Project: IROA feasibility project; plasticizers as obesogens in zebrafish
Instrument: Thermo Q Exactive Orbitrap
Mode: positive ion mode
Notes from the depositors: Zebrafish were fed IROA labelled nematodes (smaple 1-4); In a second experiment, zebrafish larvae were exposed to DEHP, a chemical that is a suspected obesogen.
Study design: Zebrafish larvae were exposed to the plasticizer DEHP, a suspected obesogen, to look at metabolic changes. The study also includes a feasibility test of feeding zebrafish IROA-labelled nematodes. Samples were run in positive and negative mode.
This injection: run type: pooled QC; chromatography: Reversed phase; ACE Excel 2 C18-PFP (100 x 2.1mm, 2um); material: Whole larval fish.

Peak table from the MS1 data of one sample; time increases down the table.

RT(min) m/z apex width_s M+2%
11.11 397.183 2.4e5 4 -
11.11 187.096 2.2e5 3 -
11.11 207.078 2.0e5 4 -
11.11 177.164 1.7e5 2 -
11.11 195.174 3.2e5 2 -
11.11 227.591 1.9e5 4 -
11.11 235.166 1.9e5 2 -
11.14 267.159 3.5e5 2 -
11.14 375.200 6.8e5 4 4
11.14 249.148 1.7e5 2 -
11.15 157.122 6.9e5 3 -
11.15 139.111 4.4e5 3 -
11.15 255.158 2.1e5 4 -
11.16 79.018 3.0e5 9 -
11.16 311.145 1.9e5 2 -
11.17 223.063 4.5e5 3 -
11.17 181.041 2.0e5 3 -
11.18 373.273 1.7e5 2 -
11.19 196.096 9.6e5 2 -
11.19 134.045 6.7e5 2 -
11.19 172.169 3.3e5 2 -
11.19 318.130 2.7e5 2 -
11.20 156.042 1.5e5 39 -
11.22 289.163 2.1e5 2 -
11.22 129.091 1.7e5 3 -
11.23 155.106 1.6e5 4 -
11.24 314.232 9.8e5 2 2
11.26 217.144 3.0e5 2 -
11.26 184.590 2.1e5 2 -
11.26 271.190 8.6e5 2 -
11.26 311.182 5.3e5 2 -
11.26 205.104 1.7e5 2 -
11.28 215.163 3.0e5 3 -
11.28 197.153 1.6e5 3 -
11.28 317.196 1.5e5 3 -
11.28 237.147 4.1e5 3 -
11.29 255.158 6.0e5 3 -
11.29 277.141 2.1e5 3 -
11.29 79.018 2.9e5 2 -
11.29 272.184 1.4e5 2 -
11.30 134.045 5.7e5 2 -
11.31 375.200 3.7e5 2 -
11.31 257.174 2.8e5 2 -
11.31 392.226 2.1e5 2 -
11.31 397.183 1.4e5 2 -
11.32 306.190 5.9e5 2 2
11.32 311.145 4.9e5 2 -
11.32 229.143 4.9e5 2 -
11.32 101.060 3.9e5 2 -
11.32 265.151 3.1e5 2 -
11.32 184.572 1.4e5 2 -
11.32 432.309 9.5e5 2 5
11.32 414.298 5.4e5 2 4
11.32 450.322 5.0e5 2 5
11.32 171.138 1.8e5 3 -
11.32 472.301 1.3e5 2 -
11.34 180.138 1.9e5 2 -
11.35 198.149 2.3e5 2 -
11.35 443.264 7.3e5 2 4
11.35 461.273 4.1e5 2 5
11.35 250.114 3.4e5 2 -
11.35 483.256 1.8e5 2 7
11.37 271.191 3.6e5 2 -
11.37 289.201 1.8e5 2 -
11.37 158.154 5.9e5 3 -
11.37 166.097 2.1e5 97 -
11.38 250.177 9.1e5 11 -
11.39 389.215 7.6e5 3 -
11.39 234.598 1.4e5 3 -
11.40 214.085 2.1e5 2 -
11.41 215.163 1.6e5 2 -
11.41 390.219 1.6e5 3 -
11.41 229.143 4.7e5 2 -
11.41 371.205 2.0e5 3 -
11.41 228.195 1.2e6 14 2
11.41 411.196 9.2e5 2 3
11.41 406.243 7.5e5 3 3
11.41 201.112 3.0e5 2 -
11.42 225.195 2.8e5 2 -
11.42 311.181 1.9e5 3 -
11.42 77.038 1.7e5 1 -
11.42 345.112 1.3e5 3 -
11.42 223.096 2.4e5 2 -
11.42 181.122 2.3e5 3 -
11.42 144.563 2.0e5 3 -
11.42 351.178 1.9e5 3 -
11.42 91.053 1.9e5 2 -
11.43 103.054 6.8e5 2 -
11.43 132.039 3.9e5 3 -
11.43 149.023 3.6e5 2 -
11.43 597.216 2.3e5 2 -
11.43 185.060 2.3e5 2 -
11.43 232.058 1.9e5 2 -
11.43 834.347 1.5e5 2 -
11.43 143.547 1.1e6 3 -
11.43 207.054 8.4e5 2 -
11.43 149.059 7.8e5 2 -
11.43 575.235 7.3e5 2 8
11.43 229.049 6.2e5 2 -
11.43 131.049 5.6e5 2 -
